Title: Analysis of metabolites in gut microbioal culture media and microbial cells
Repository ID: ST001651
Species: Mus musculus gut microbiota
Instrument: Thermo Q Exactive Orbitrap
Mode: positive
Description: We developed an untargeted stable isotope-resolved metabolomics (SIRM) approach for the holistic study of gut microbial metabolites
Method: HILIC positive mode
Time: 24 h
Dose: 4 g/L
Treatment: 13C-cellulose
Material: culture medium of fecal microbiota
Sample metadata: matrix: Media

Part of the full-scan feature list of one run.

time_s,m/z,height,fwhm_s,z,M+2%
139,174.1124,5.5e6,7,-,-
139,329.1813,4.5e6,7,-,-
139,360.1912,4.2e6,7,-,-
139,120.0810,4.2e6,20,-,-
139,326.2069,3.9e6,7,-,-
139,183.1127,3.8e6,14,-,-
139,239.1491,3.7e6,6,-,-
139,286.1757,3.6e6,7,-,-
139,208.0967,3.2e6,7,-,-
139,128.1071,3.2e6,19,-,-
139,209.1382,3.1e6,7,-,-
139,260.0518,3.0e6,7,-,-
139,397.2187,2.8e6,7,-,-
139,571.2709,2.8e6,7,-,-
139,272.1060,2.7e6,6,-,-
139,343.1970,2.6e6,7,-,-
139,272.1601,2.5e6,9,-,-
139,256.0127,2.1e6,7,-,-
139,441.2337,1.9e6,7,-,-
139,292.0238,1.8e6,7,-,-
139,217.1544,1.7e6,7,-,-
139,176.1191,1.5e6,7,-,-
139,302.1163,1.5e6,6,-,-
139,312.1914,1.5e6,7,-,-
139,156.1018,1.5e6,20,-,-
139,258.0194,1.4e6,7,-,-
139,274.1125,1.4e6,7,-,-
139,210.1123,1.4e6,7,-,-
139,247.1109,1.4e6,6,-,-
139,440.2492,1.4e6,6,-,-
139,300.1549,1.3e6,6,-,-
139,550.2605,1.3e6,7,-,-
139,210.1034,1.3e6,6,-,-
139,245.1490,1.3e6,10,-,-
139,231.1335,1.2e6,7,-,-
139,174.0583,1.2e6,7,-,-
139,224.0408,1.2e6,7,-,-
139,330.1654,1.2e6,9,-,-
139,183.1015,1.2e6,16,-,-
139,179.1278,1.2e6,10,-,-
139,226.1072,1.1e6,7,-,-
139,142.1226,1.0e6,17,-,-
139,238.1069,1.0e6,7,-,-
139,283.1748,9.9e5,6,-,-
139,215.0848,9.4e5,10,-,-
139,275.0693,8.7e5,9,-,-
139,149.1176,8.4e5,27,-,-
139,289.1214,8.4e5,6,-,-
139,112.0759,7.8e5,31,-,-
139,212.1278,7.8e5,13,-,-
139,274.2047,7.3e5,6,-,-
139,204.0688,6.7e5,7,-,-
139,383.1913,6.7e5,6,-,-
141,190.1072,5.5e6,10,-,-
141,162.0582,5.4e6,9,-,-
141,177.1419,4.6e6,11,-,-
141,227.1024,4.1e6,10,-,-
141,273.0899,3.3e6,9,-,-
141,182.0811,3.2e6,10,-,-
141,219.1337,2.6e6,7,-,-
141,196.0967,2.6e6,14,-,-
141,204.1229,2.5e6,13,-,-
141,195.1226,2.5e6,9,-,-
141,243.1336,2.4e6,9,-,-
141,160.0967,2.3e6,9,-,-
141,269.1607,2.1e6,7,-,-
141,305.1161,2.1e6,9,-,-
141,144.1018,2.0e6,17,-,-
141,183.0763,1.8e6,9,-,-
141,189.1233,1.8e6,7,-,-
141,186.0760,1.7e6,7,-,-
141,254.1496,1.7e6,10,-,-
141,346.1866,1.7e6,10,-,-
141,279.1336,1.7e6,7,-,-
141,131.1180,1.6e6,9,-,-
141,217.0640,1.6e6,9,-,-
141,164.0649,1.5e6,9,-,-
141,172.0967,1.5e6,11,-,-
141,193.1350,1.5e6,14,-,-
141,175.1076,1.4e6,11,-,-
141,203.1389,1.4e6,7,-,-
141,163.0615,1.3e6,6,-,-
141,190.0531,1.3e6,7,-,-
141,172.1330,1.3e6,13,-,-
141,195.0763,1.3e6,7,-,-
141,142.0862,1.3e6,20,-,-
141,253.1181,1.2e6,7,-,-
141,241.1179,1.1e6,10,-,-
141,255.1335,1.0e6,7,-,-
141,350.1706,1.0e6,7,-,-
141,272.1235,1.0e6,9,-,-
141,186.1124,1.0e6,10,-,-
141,170.1174,1.0e6,17,-,-
141,267.1337,9.7e5,9,-,-
141,165.0684,9.1e5,7,-,-
141,226.0475,8.4e5,6,-,-
141,267.1445,8.4e5,14,-,-
141,268.1653,7.6e5,6,-,-
141,252.1228,7.5e5,9,-,-
141,258.1444,7.1e5,6,-,-
141,260.1603,7.0e5,6,-,-
141,278.1155,6.9e5,6,-,-
141,309.0899,6.7e5,6,-,-
142,176.0375,5.5e6,13,1,-
142,178.0531,5.2e6,11,-,-
142,261.0901,5.1e6,9,-,-
142,148.0426,5.1e6,10,-,-
142,173.1284,3.8e6,13,1,-
142,291.1004,3.6e6,9,-,-
142,118.0323,3.5e6,16,-,-
142,180.0598,2.9e6,10,-,-
142,150.0493,2.6e6,10,-,-
142,135.1015,2.1e6,20,-,-
142,160.0425,1.9e6,13,-,-
142,202.0531,1.8e6,10,-,-
142,261.1436,1.7e6,9,-,-
142,178.0442,1.7e6,11,-,-
142,229.1179,1.5e6,21,-,-
142,246.1444,1.4e6,7,-,-
142,156.0654,1.4e6,10,-,-
142,178.0983,1.4e6,9,-,-
142,179.0562,1.4e6,9,-,-
142,217.1180,1.3e6,9,-,-
142,244.1288,1.3e6,14,-,-
142,224.1392,1.3e6,20,-,-
142,344.1809,1.2e6,7,-,-
142,215.1025,1.2e6,13,-,-
142,190.1436,1.2e6,10,-,-
142,153.0657,1.1e6,10,-,-
142,502.2650,1.1e6,16,-,-
142,72.0451,1.0e6,9,-,-
142,116.0983,1.0e6,10,-,-
142,173.0378,9.3e5,11,-,-
142,213.0867,9.1e5,9,-,-
142,192.0688,8.4e5,9,-,-
142,248.1123,8.1e5,6,-,-
142,381.1872,8.1e5,7,-,-
142,206.1385,8.0e5,16,-,-
142,168.0655,7.7e5,9,-,-
142,180.1316,7.6e5,13,-,-
142,119.0356,7.3e5,10,-,-
142,234.1333,7.1e5,9,-,-
142,224.0914,6.6e5,16,-,-
142,205.1180,6.6e5,6,-,-
142,202.1071,6.3e5,11,-,-
142,229.0641,5.9e5,9,-,-
142,100.0219,5.7e5,6,-,-
144,119.0857,5.5e6,19,1,-
144,135.0804,5.2e6,16,-,-
144,259.0743,2.0e6,10,-,-
144,253.1291,1.4e6,11,-,-
144,133.0318,9.8e5,10,-,-
144,227.0806,9.1e5,7,-,-
144,70.0652,8.7e5,14,-,-
144,205.0640,8.6e5,9,-,-
144,74.0518,6.3e5,6,-,-
144,611.1825,5.4e5,21,-,-
145,171.0762,2.3e6,13,-,-
145,305.1707,1.8e6,11,2,-
145,167.1178,1.8e6,14,-,-
145,111.1171,1.7e6,13,-,-
145,213.1594,1.6e6,14,-,-
145,223.1151,1.4e6,13,-,-
145,338.3411,1.2e6,11,-,-
145,119.0163,1.0e6,9,-,-
145,165.1122,9.9e5,13,-,-
145,214.0639,7.3e5,10,-,-
145,217.0098,7.2e5,10,-,-
145,176.1385,7.1e5,7,-,-
145,120.0656,4.6e5,7,-,-
147,144.0654,3.1e6,19,-,-
147,169.1334,2.6e6,13,-,-
147,227.1386,2.3e6,21,-,-
147,151.1334,1.8e6,10,-,-
147,76.0948,1.5e6,39,-,-
147,132.0655,1.5e6,13,-,-
147,137.0266,1.4e6,9,-,-
147,199.9865,1.3e6,10,-,-
147,159.0763,1.2e6,14,-,-
147,260.1387,1.2e6,10,-,-
147,93.1212,1.1e6,40,-,-
147,262.1455,9.3e5,10,-,-
147,630.3227,8.9e5,10,-,-
147,308.1709,8.7e5,10,-,-
147,151.9833,8.5e5,10,-,-
147,475.2788,7.3e5,11,-,-
147,158.1650,7.1e5,10,-,-
147,188.0916,7.1e5,14,-,-
147,288.1950,6.7e5,7,-,-
147,246.1254,6.7e5,10,-,-
147,201.0868,5.7e5,10,-,-
147,277.1541,5.5e5,11,-,-
147,335.3282,5.2e5,11,-,-
147,261.1588,5.1e5,7,-,-
148,171.1126,5.5e6,16,1,8
148,213.1231,3.6e6,37,1,-
148,185.1282,3.2e6,19,-,-
148,146.1174,2.5e6,11,-,-
148,343.2443,2.4e6,14,-,-
148,260.1236,2.3e6,11,-,-
148,209.1282,1.9e6,21,-,-
148,333.1948,1.8e6,7,-,-
148,159.1126,1.5e6,17,-,-
148,174.1487,1.5e6,16,-,-
148,151.0964,1.4e6,10,-,-
148,249.1228,1.3e6,11,-,-
148,120.0390,1.3e6,21,-,-
148,114.0552,1.2e6,13,-,-
148,430.3785,1.2e6,19,-,-
148,203.0847,1.0e6,13,-,-
148,194.1174,1.0e6,14,-,-
148,218.1020,9.8e5,13,-,-
148,191.0483,9.6e5,13,-,-
148,162.0759,8.4e5,9,-,-
148,230.0976,8.0e5,11,-,-
148,165.1020,7.9e5,16,-,-
148,204.1381,7.7e5,10,-,-
148,287.2071,7.5e5,13,-,-
148,427.1490,7.5e5,7,-,-
148,413.3765,7.3e5,20,-,-
148,239.0514,6.1e5,10,-,-
148,217.1003,6.0e5,9,-,-
148,187.0899,5.9e5,10,-,-
148,140.1069,5.7e5,9,-,-
148,161.1193,5.5e5,7,-,-
148,182.1174,5.1e5,14,-,-
148,124.0394,4.7e5,6,-,-
149,134.0270,3.0e6,14,-,-
149,180.1016,2.8e6,14,-,-
149,153.1021,2.3e6,14,-,-
149,252.1468,1.6e6,11,-,-
149,199.1439,1.6e6,17,-,-
149,429.3718,1.4e6,39,-,-
149,211.1187,1.3e6,19,-,-
149,210.1235,1.1e6,11,-,-
149,70.0653,1.1e6,17,-,-
149,385.3454,1.0e6,20,-,-
149,125.0153,1.0e6,27,-,-
149,207.1126,8.7e5,10,-,-
149,154.0726,8.2e5,11,-,-
149,264.1313,7.1e5,9,-,-
149,135.0303,6.6e5,13,-,-
149,82.0519,6.5e5,6,-,-
149,223.1439,6.3e5,17,-,-
149,234.0970,5.7e5,6,-,-
149,389.2208,5.6e5,11,-,-
149,247.1436,5.2e5,13,-,-
149,235.1438,5.1e5,7,-,-
149,240.0540,5.1e5,7,-,-
149,168.1017,5.0e5,30,-,-
149,200.0737,5.0e5,10,-,-
149,302.1491,4.6e5,10,-,-
151,226.1183,4.0e6,13,-,-
151,139.0865,2.6e6,14,-,-
151,209.0918,1.8e6,16,-,-
151,262.1195,1.3e6,14,-,-
151,107.0486,7.9e5,14,-,-
151,179.1176,7.2e5,14,-,-
151,198.1240,7.0e5,14,-,-
151,505.2865,6.9e5,7,-,-
151,207.0570,5.2e5,14,-,-
151,181.1080,5.1e5,10,-,-
152,285.1339,2.4e6,13,-,-
152,276.1336,2.2e6,13,1,-
152,235.1308,1.2e6,9,-,-
152,205.0968,1.0e6,11,-,-
152,151.0864,9.9e5,17,-,-
152,293.1002,9.7e5,10,-,-
152,129.1386,7.4e5,27,-,-
152,290.1525,6.7e5,11,-,-
152,397.1838,5.8e5,13,-,-
154,155.1177,2.3e6,14,-,-
154,277.1265,2.1e6,13,-,-
154,161.0919,1.8e6,14,-,-
154,395.1774,9.9e5,16,-,-
154,260.1963,9.8e5,14,-,-
154,259.1071,8.4e5,11,-,-
154,115.0392,5.9e5,14,-,-
154,686.1984,4.8e5,20,-,-
154,154.0497,4.6e5,13,-,-
155,157.0970,5.1e6,11,1,-
155,259.1283,4.5e6,21,1,-
155,284.1387,4.3e6,30,1,-
155,214.1182,4.0e6,11,1,-
155,118.0864,3.5e6,59,-,-
155,269.1060,3.1e6,11,1,-
155,197.0918,2.9e6,13,1,-
155,236.1157,2.8e6,10,-,-
155,263.0690,2.4e6,21,-,-
155,159.1037,1.9e6,13,-,-
155,167.0813,1.7e6,13,-,-
155,104.0709,1.6e6,33,-,-
155,306.1805,1.0e6,30,-,-
155,446.2055,1.0e6,9,-,-
155,257.1004,9.0e5,10,-,-
155,247.1186,7.3e5,10,-,-
155,110.0715,5.8e5,9,-,-
155,219.1125,5.7e5,7,-,-
155,145.0469,5.3e5,9,-,-
157,138.0912,3.1e6,29,-,-
157,125.0710,3.1e6,31,-,-
157,170.0744,2.1e6,27,-,-
157,187.1075,2.1e6,19,-,-
157,115.0868,1.9e6,11,-,-
157,147.0761,1.6e6,11,-,-
157,195.0761,1.3e6,13,-,-
157,81.0453,1.3e6,16,-,-
157,130.0498,1.2e6,33,-,-
157,70.0658,8.7e5,11,-,-
157,219.0795,8.3e5,13,-,-
157,95.0606,7.9e5,10,-,-
157,150.9880,6.6e5,9,-,-
157,281.1101,6.4e5,24,-,-
157,118.1228,6.3e5,36,-,-
157,82.0523,5.9e5,9,-,-
157,320.1443,5.5e5,17,-,-
157,151.1818,5.2e5,20,-,-
157,134.0811,5.2e5,10,-,-
157,150.1784,4.8e5,27,-,-
158,142.0630,2.3e6,17,-,-
158,184.1078,1.5e6,11,-,-
158,129.1023,1.3e6,16,-,-
158,154.0972,1.2e6,10,-,-
158,168.0145,1.1e6,11,-,-
158,251.1131,8.1e5,10,-,-
158,515.2804,6.0e5,13,-,-
158,85.0765,5.6e5,19,-,-
158,216.0853,5.5e5,7,-,-
159,85.0594,1.4e6,10,-,-
159,141.0206,8.4e5,11,-,-
159,233.1029,7.3e5,14,-,-
159,124.0524,6.2e5,14,-,-
161,141.0714,2.1e6,17,-,-
161,186.0758,7.2e5,14,-,-
161,141.0222,6.4e5,11,-,-
161,141.0748,5.7e5,11,-,-
162,146.1650,3.6e6,29,-,-
162,300.1942,1.1e6,24,-,-
162,194.0844,8.8e5,23,-,-
162,212.0736,6.7e5,17,-,-
164,241.1541,2.1e6,34,-,-
164,148.0966,1.4e6,33,-,-
164,183.0762,1.1e6,14,-,-
164,148.1716,1.1e6,29,-,-
164,129.0659,8.4e5,27,-,-
164,143.0814,7.8e5,33,-,-
164,107.0495,6.4e5,19,-,-
164,141.1115,6.3e5,13,-,-
164,250.0503,5.8e5,13,-,-
164,290.1855,5.5e5,27,-,-
164,274.1577,4.5e5,6,-,-
165,136.0756,1.5e6,31,-,-
165,234.0765,6.5e5,20,-,-
165,95.0607,5.1e5,4,-,-
167,167.1541,1.6e6,51,-,-
167,115.1231,6.7e5,49,-,-
167,166.0919,6.1e5,19,-,-
167,223.1071,5.1e5,23,-,-
167,100.1124,4.7e5,46,-,-
168,149.0596,1.6e6,20,-,-
168,102.1280,1.5e6,46,-,-
168,169.0758,1.2e6,37,-,-
168,378.9213,8.2e5,20,-,-
168,246.1807,7.8e5,21,-,-
168,343.2329,7.7e5,21,-,-
168,200.1026,7.6e5,16,-,-
168,290.1525,7.0e5,13,-,-
168,132.0477,6.5e5,26,-,-
168,84.0813,4.8e5,40,-,-
168,329.1964,4.5e5,29,-,-
169,183.0914,5.3e6,21,1,-
169,203.1175,2.4e6,24,-,-
169,202.0464,1.8e6,26,-,-
169,118.0653,1.1e6,21,-,-
169,264.1311,7.3e5,11,-,-
169,265.0965,7.2e5,17,-,-
169,178.0860,6.6e5,23,-,-
169,145.1697,6.2e5,49,-,-
169,273.1316,5.5e5,13,-,-
169,201.1018,5.0e5,21,-,-
171,124.0757,2.2e6,27,-,-
171,300.2889,1.6e6,20,-,-
171,187.1438,1.3e6,47,-,-
171,160.0756,1.1e6,17,-,-
171,131.0491,1.0e6,21,-,-
171,234.0183,8.7e5,21,-,-
171,130.0651,7.0e5,33,-,-
171,211.0863,5.2e5,19,-,-
171,380.9280,5.0e5,19,-,-
171,186.0911,4.8e5,23,-,-
172,110.0603,3.6e6,29,1,-
172,209.1030,2.4e6,43,1,-
172,277.1264,6.7e5,19,-,-
172,229.1373,5.5e5,49,-,-
172,356.0513,5.5e5,21,-,-
172,134.0599,5.1e5,24,-,-
174,343.2442,7.1e5,29,-,-
175,295.1070,7.6e5,13,-,-
177,238.1181,2.7e6,41,-,-
178,348.3324,1.3e6,26,-,-
